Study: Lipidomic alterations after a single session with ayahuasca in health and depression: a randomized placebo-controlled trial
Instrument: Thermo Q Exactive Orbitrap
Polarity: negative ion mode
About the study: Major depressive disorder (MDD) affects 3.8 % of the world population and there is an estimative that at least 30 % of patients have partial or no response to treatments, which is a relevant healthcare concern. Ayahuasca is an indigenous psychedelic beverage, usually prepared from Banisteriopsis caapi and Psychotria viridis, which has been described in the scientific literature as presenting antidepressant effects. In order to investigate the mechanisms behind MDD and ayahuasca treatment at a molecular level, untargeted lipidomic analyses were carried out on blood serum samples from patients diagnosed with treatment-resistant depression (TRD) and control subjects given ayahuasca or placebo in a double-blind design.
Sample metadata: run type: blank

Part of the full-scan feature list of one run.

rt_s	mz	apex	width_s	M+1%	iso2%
733	335.1266	2.7e5	16	-	-
733	340.2937	2.7e5	38	-	-
733	112.0768	2.6e5	10	-	-
733	423.4207	2.6e5	31	-	-
733	343.2488	2.6e5	15	-	-
733	317.1241	2.5e5	44	-	-
733	615.3234	2.4e5	6	-	-
733	311.1865	2.4e5	14	-	-
733	154.9473	2.3e5	13	-	-
733	279.1635	2.3e5	14	-	-
733	269.1027	2.1e5	9	-	-
733	228.0407	2.0e5	4	-	-
733	479.3226	1.8e5	6	-	-
734	453.3948	3.8e5	68	-	-
734	409.3321	3.1e5	58	-	-
734	135.0451	2.7e5	25	-	-
734	424.3876	2.1e5	22	-	-
734	291.1451	2.0e5	6	-	-
734	186.0311	2.0e5	6	-	-
734	125.0608	2.0e5	9	-	-
734	425.3634	2.0e5	8	-	-
734	377.9667	1.9e5	13	-	-
734	433.2804	1.8e5	8	-	-
735	319.1762	3.3e5	86	-	-
735	381.1321	1.7e5	9	-	-
735	311.1498	2.9e5	72	-	-
735	489.1910	2.5e5	7	-	-
735	267.2330	2.3e5	8	-	-
735	150.0018	2.2e5	7	-	-
735	373.1505	1.4e5	5	-	-
736	229.1443	4.0e5	102	-	-
736	547.3114	2.3e5	10	-	-
736	297.1704	1.8e5	9	-	-
737	208.0155	2.8e5	78	-	-
737	509.2522	2.3e5	10	-	-
737	503.2860	3.6e5	70	-	-
737	371.2800	2.6e5	37	-	-
737	261.1706	2.4e5	11	-	-
737	533.2954	2.3e5	10	-	-
738	315.2539	3.0e5	10	-	-
738	227.0537	2.8e5	58	-	-
738	141.0226	2.6e5	3	-	-
738	287.0447	2.2e5	4	-	-
738	141.0532	1.8e5	7	-	-
738	377.1820	1.8e5	5	-	-
739	206.9945	3.5e5	96	-	-
739	391.1974	2.9e5	66	-	-
739	379.1974	2.9e5	68	-	-
739	469.1574	2.3e5	11	-	-
739	353.1734	2.1e5	6	-	-
739	395.1664	1.9e5	6	-	-
740	475.1749	1.8e5	9	-	-
740	283.1183	3.3e5	25	-	-
740	467.2051	3.3e5	23	-	-
740	137.0608	2.6e5	14	-	-
740	323.1686	2.2e5	8	-	-
740	431.2649	2.1e5	13	-	-
740	351.2517	2.1e5	7	-	-
740	413.2543	1.6e5	12	-	-
741	325.1420	2.1e5	9	-	-
742	213.0768	3.8e5	39	-	-
742	415.2702	2.2e5	8	-	-
742	282.2521	2.1e5	14	-	-
742	381.1321	1.9e5	11	-	-
742	294.1792	4.0e5	102	-	-
742	198.1135	2.8e5	88	-	-
742	343.1397	2.6e5	27	-	-
742	339.1578	2.5e5	4	-	-
742	129.0305	2.2e5	8	-	-
742	328.1839	1.8e5	6	-	-
742	145.0869	1.7e5	9	-	-
742	231.1600	1.7e5	6	-	-
743	303.1448	3.9e5	81	-	-
743	473.2825	3.5e5	4	-	-
743	125.0431	2.5e5	17	-	-
743	445.2079	2.5e5	24	-	-
743	194.9886	2.2e5	9	-	-
743	353.2161	1.9e5	5	-	-
743	153.0226	1.9e5	8	-	-
743	425.1945	1.9e5	9	-	-
743	207.0662	1.8e5	7	-	-
744	509.3547	2.7e5	17	-	-
744	231.1236	2.4e5	9	-	-
744	491.2485	2.0e5	4	-	-
744	353.3423	1.8e5	10	-	-
745	341.2064	2.1e5	7	-	-
745	365.2360	1.8e5	5	-	-
745	323.0901	1.7e5	4	-	-
745	212.1292	3.8e5	89	-	-
745	437.1947	2.3e5	14	-	-
745	302.9989	2.0e5	13	-	-
745	514.3042	2.0e5	18	-	-
745	314.1684	2.0e5	17	-	-
745	168.0301	1.7e5	9	-	-
745	380.1574	1.7e5	6	-	-
746	377.2181	2.6e5	6	-	-
746	531.3172	2.4e5	6	-	-
746	203.0925	2.2e5	17	-	-
746	125.0607	2.0e5	7	-	-
747	126.9050	1.9e5	20	-	-
747	397.2447	1.7e5	4	-	-
747	439.3793	1.6e5	9	-	-
747	127.0764	3.6e5	89	-	-
747	473.2790	3.2e5	50	-	-
747	379.1975	2.9e5	22	-	-
747	438.1978	2.3e5	8	-	-
747	291.1451	1.8e5	20	-	-
747	427.3064	1.8e5	7	-	-
748	621.0007	2.6e5	13	-	-
748	309.1532	2.6e5	10	-	-
748	253.1074	2.5e5	15	-	-
748	141.0224	2.4e5	9	-	-
748	351.1577	2.1e5	16	-	-
748	369.1915	2.0e5	6	-	-
748	358.9618	1.9e5	9	-	-
748	523.0201	1.9e5	12	-	-
748	343.2489	1.7e5	5	-	-
748	415.1741	1.6e5	9	-	-
749	297.1704	2.4e5	13	-	-
749	131.0713	2.1e5	30	-	-
749	337.2053	1.9e5	8	-	-
749	269.1028	1.8e5	11	-	-
749	145.0869	1.7e5	4	-	-
749	591.5713	1.6e5	6	-	-
750	385.2230	3.2e5	22	-	-
750	377.9666	2.0e5	11	-	-
750	443.2283	2.0e5	14	-	-
750	323.1688	1.9e5	6	-	-
750	284.9905	2.5e5	38	-	-
750	475.1745	2.3e5	12	-	-
750	517.2639	2.2e5	7	-	-
750	362.9815	2.1e5	14	-	-
750	489.1908	2.0e5	9	-	-
750	214.1894	1.9e5	19	-	-
750	245.1757	1.8e5	9	-	-
750	122.0328	1.6e5	12	-	-
750	144.1110	1.6e5	5	-	-
750	328.1838	1.6e5	11	-	-
751	327.1905	3.6e5	21	-	-
751	408.1897	3.3e5	95	-	-
751	397.1997	2.4e5	10	-	-
751	111.0452	2.1e5	9	-	-
751	297.2072	1.9e5	8	-	-
751	150.0018	1.8e5	4	-	-
751	287.0448	1.8e5	5	-	-
751	395.1660	1.8e5	8	-	-
752	519.1489	2.9e5	53	-	-
752	159.1026	2.8e5	74	-	-
752	418.2153	2.5e5	12	-	-
752	297.1346	2.5e5	20	-	-
752	453.2260	2.0e5	6	-	-
752	413.2543	1.8e5	5	-	-
752	424.3877	1.8e5	6	-	-
752	413.3274	1.7e5	6	-	-
753	431.1914	2.1e5	12	-	-
753	277.1293	2.1e5	7	-	-
753	391.2338	1.9e5	9	-	-
753	382.3410	1.9e5	12	-	-
753	341.2226	1.8e5	12	-	-
753	236.1054	1.8e5	6	-	-
753	153.0920	3.2e5	121	-	-
753	315.2540	2.3e5	9	-	-
753	197.1183	2.1e5	9	-	-
753	195.1027	2.0e5	19	-	-
753	361.0424	1.9e5	9	-	-
754	214.1530	2.5e5	6	-	-
754	501.3068	2.5e5	17	-	-
754	437.1947	2.4e5	4	-	-
754	387.2388	2.4e5	15	-	-
754	282.9807	2.3e5	14	-	-
754	172.1060	2.2e5	17	-	-
754	325.1058	2.1e5	12	-	-
754	443.0454	1.9e5	13	-	-
754	355.1527	1.8e5	7	-	-
755	520.2799	2.2e5	12	-	-
755	287.9943	2.2e5	63	-	-
755	487.2907	2.1e5	11	-	-
755	425.2758	2.1e5	21	-	-
755	141.0532	2.0e5	9	-	-
755	261.1707	1.8e5	17	-	-
755	427.2345	1.7e5	6	-	-
755	151.0764	1.7e5	13	-	-
756	467.3135	3.1e5	6	-	-
756	483.1730	2.6e5	31	-	-
756	477.2703	2.4e5	13	-	-
756	425.1946	2.0e5	5	-	-
756	531.2811	1.9e5	8	-	-
756	137.0607	1.9e5	12	-	-
756	499.2909	1.6e5	6	-	-
757	307.0955	3.6e5	63	-	-
757	436.1823	2.6e5	32	-	-
757	469.1572	1.9e5	11	-	-
757	533.2947	1.6e5	8	-	-
758	353.3059	2.8e5	7	-	-
758	517.3012	2.6e5	30	-	-
758	494.2244	2.6e5	9	-	-
758	347.2075	2.5e5	31	-	-
758	391.1975	2.2e5	20	-	-
758	101.0608	1.9e5	25	-	-
758	201.1496	1.6e5	17	-	-
758	447.2237	2.6e5	5	-	-
758	369.1681	2.3e5	7	-	-
758	117.0557	2.3e5	40	-	-
758	280.9787	2.3e5	6	-	-
758	467.3740	2.0e5	5	-	-
758	381.2046	1.9e5	8	-	-
758	400.9981	1.7e5	6	-	-
759	171.0663	3.6e5	85	-	-
759	133.9917	3.5e5	111	-	-
760	473.2816	3.2e5	4	-	-
760	145.0869	2.8e5	42	-	-
760	135.0451	2.6e5	35	-	-
760	325.2007	2.2e5	16	-	-
760	357.1557	2.2e5	8	-	-
760	369.2643	2.1e5	9	-	-
760	353.2157	2.0e5	15	-	-
760	509.2517	1.7e5	4	-	-
760	447.2709	2.3e5	22	-	-
760	170.9112	2.1e5	3	-	-
760	409.4045	1.8e5	16	-	-
760	125.0608	1.6e5	5	-	-
760	215.0098	1.6e5	7	-	-
761	397.1996	2.4e5	30	-	-
761	141.0112	2.3e5	10	-	-
761	182.9499	1.6e5	7	-	-
761	197.9631	1.4e5	4	-	-
762	341.1603	2.1e5	12	-	-
762	377.2181	2.0e5	25	-	-
762	509.3543	1.8e5	4	-	-
763	379.2501	2.2e5	12	-	-
763	508.2395	2.1e5	22	-	-
763	186.0311	1.8e5	16	-	-
763	523.0206	1.6e5	9	-	-
763	411.1628	1.5e5	4	-	-
763	153.0227	1.8e5	25	-	-
763	552.2659	1.5e5	12	-	-
763	363.1218	1.4e5	6	-	-
764	371.2798	2.3e5	4	-	-
764	314.1686	2.1e5	4	-	-
764	126.9050	2.1e5	18	-	-
764	214.1530	2.0e5	22	-	-
764	337.2053	1.9e5	12	-	-
765	313.1748	3.3e5	89	-	-
765	450.1981	3.1e5	40	-	-
765	166.0873	2.1e5	12	-	-
765	279.1636	2.0e5	10	-	-
765	427.1737	1.8e5	9	-	-
765	389.2908	1.8e5	8	-	-
765	369.1913	1.6e5	7	-	-
765	168.0302	1.6e5	9	-	-
766	509.2520	1.9e5	6	-	-
766	149.0607	1.8e5	10	-	-
766	209.9689	4.0e5	104	-	-
766	459.2239	2.1e5	10	-	-
766	280.0406	1.8e5	4	-	-
767	325.1421	3.2e5	41	-	-
767	122.0329	2.0e5	10	-	-
767	531.2808	1.6e5	4	-	-
768	511.3307	2.7e5	11	-	-
768	418.2154	1.8e5	11	-	-
768	343.0369	2.2e5	36	-	-
768	253.0848	2.0e5	27	-	-
768	150.0018	2.0e5	12	-	-
768	341.2063	1.9e5	15	-	-
768	204.0264	1.9e5	5	-	-
768	167.0712	1.8e5	5	-	-
768	433.2443	1.6e5	9	-	-
768	594.3125	1.5e5	7	-	-
769	341.1370	3.2e5	90	-	-
769	217.0137	3.0e5	24	-	-
769	343.1398	2.5e5	8	-	-
769	407.1476	2.5e5	31	-	-
769	445.2076	2.0e5	14	-	-
769	465.2255	1.9e5	4	-	-
769	419.2652	1.7e5	6	-	-
769	234.9755	1.4e5	7	-	-
770	434.2028	2.5e5	9	-	-
770	286.0031	2.3e5	23	-	-
770	197.1183	2.1e5	9	-	-
770	409.1993	1.7e5	8	-	-
771	231.1237	2.4e5	50	-	-
771	286.9689	2.3e5	11	-	-
771	125.0607	2.2e5	24	-	-
771	396.1460	3.5e5	32	-	-
771	329.1969	2.0e5	41	-	-
771	116.9209	2.0e5	6	-	-
771	361.9893	2.0e5	11	-	-
771	385.2231	1.7e5	4	-	-
771	385.2959	1.7e5	5	-	-
771	353.2157	1.4e5	13	-	-
772	410.1623	3.9e5	47	-	-
772	100.9336	3.7e5	120	-	-
772	293.0799	2.7e5	38	-	-
772	323.1266	2.4e5	41	-	-
772	425.1949	2.2e5	19	-	-
772	382.1309	2.2e5	4	-	-
772	112.0768	2.1e5	4	-	-
772	355.1350	2.0e5	10	-	-
772	495.4416	1.7e5	11	-	-
772	459.9702	1.7e5	14	-	-
772	387.2391	1.7e5	6	-	-
772	315.2539	1.6e5	12	-	-
773	283.1184	2.2e5	23	-	-
773	253.1077	2.2e5	9	-	-
773	291.1450	2.0e5	10	-	-
774	295.1314	2.5e5	18	-	-
774	381.1320	2.2e5	20	-	-
774	337.1059	2.1e5	16	-	-
774	328.1683	1.9e5	13	-	-
774	139.0764	1.8e5	15	-	-
774	357.1320	1.8e5	20	-	-
774	425.2761	1.7e5	8	-	-
774	355.2126	1.7e5	6	-	-
774	478.2292	2.5e5	25	-	-
774	353.3059	2.1e5	4	-	-
775	451.2104	3.3e5	71	-	-
775	295.0954	3.1e5	43	-	-
775	179.9556	2.6e5	17	-	-
775	503.2857	2.5e5	6	-	-
775	399.2385	2.4e5	12	-	-
775	439.2101	2.0e5	9	-	-
775	141.0112	1.9e5	11	-	-
775	214.1894	1.8e5	8	-	-
775	389.2903	1.6e5	6	-	-
776	335.1266	3.7e5	36	-	-
776	423.1792	3.5e5	45	-	-
776	411.1788	3.4e5	34	-	-
776	108.9964	3.3e5	71	-	-
776	206.9745	3.2e5	19	-	-
776	182.9500	2.4e5	20	-	-
776	465.1899	1.9e5	9	-	-
776	411.1622	1.8e5	7	-	-
776	149.0608	1.6e5	7	-	-
776	369.1273	3.8e5	27	-	-
776	536.2710	2.7e5	32	-	-
776	339.1578	2.6e5	43	-	-
776	453.2264	2.0e5	14	-	-
776	509.3519	2.0e5	11	-	-
776	465.2257	1.9e5	7	-	-
777	387.1661	2.3e5	3	-	-
777	457.2809	1.9e5	9	-	-
777	498.1704	1.6e5	6	-	-
777	283.2281	1.5e5	6	-	-
777	122.0328	1.4e5	5	-	-
777	182.9885	1.3e5	6	-	-
778	381.1683	3.3e5	73	-	-
778	155.9111	2.5e5	13	-	-
779	260.9462	4.0e5	19	-	-
779	184.0978	3.7e5	16	-	-
779	309.1111	3.2e5	69	-	-
779	248.5816	2.3e5	5	-	-
779	684.5970	2.2e5	8	-	-
779	297.1347	2.1e5	9	-	-
779	417.3224	2.0e5	9	-	-
779	379.1975	1.7e5	6	-	-
779	486.3088	1.7e5	4	-	-
779	534.2561	1.4e5	4	-	-
779	349.1421	3.0e5	45	-	-
779	351.1578	2.6e5	32	-	-
779	353.1734	2.3e5	44	-	-
779	481.2209	2.0e5	4	-	-
779	267.1239	1.9e5	11	-	-
780	367.1527	3.8e5	53	-	-
780	467.3130	3.7e5	7	-	-
780	351.1215	3.5e5	63	-	-
780	241.0712	3.0e5	53	-	-
780	473.2389	2.2e5	5	-	-
780	433.2441	2.1e5	7	-	-
780	335.2358	2.1e5	13	-	-
780	377.1731	1.8e5	15	-	-
781	279.1004	2.8e5	66	-	-
781	323.0903	2.0e5	26	-	-
781	369.1683	1.7e5	14	-	-
781	110.9757	1.7e5	8	-	-
781	337.1422	3.3e5	11	-	-
781	467.2055	3.0e5	40	-	-
781	200.9046	2.7e5	11	-	-
781	217.0131	2.2e5	6	-	-
781	491.2452	2.2e5	14	-	-
782	437.1947	3.4e5	34	-	-
782	321.1111	3.0e5	69	-	-
782	159.9755	2.9e5	67	-	-
782	116.9208	2.6e5	23	-	-
782	449.1953	2.4e5	12	-	-
782	146.8667	2.4e5	16	-	-
782	391.1529	2.0e5	16	-	-
782	401.1813	1.9e5	4	-	-
782	299.1136	1.8e5	7	-	-
782	455.2056	1.7e5	6	-	-
782	337.1061	1.7e5	6	-	-
782	152.9365	1.6e5	5	-	-
783	383.1434	3.7e5	38	-	-
783	112.0768	2.1e5	16	-	-
783	494.2241	2.1e5	28	-	-
783	395.1476	2.0e5	12	-	-
783	498.1707	1.9e5	6	-	-
784	230.9147	3.9e5	14	-	-
784	775.6125	3.6e5	7	-	-
784	255.0877	3.0e5	59	-	-
784	561.2881	2.6e5	14	-	-
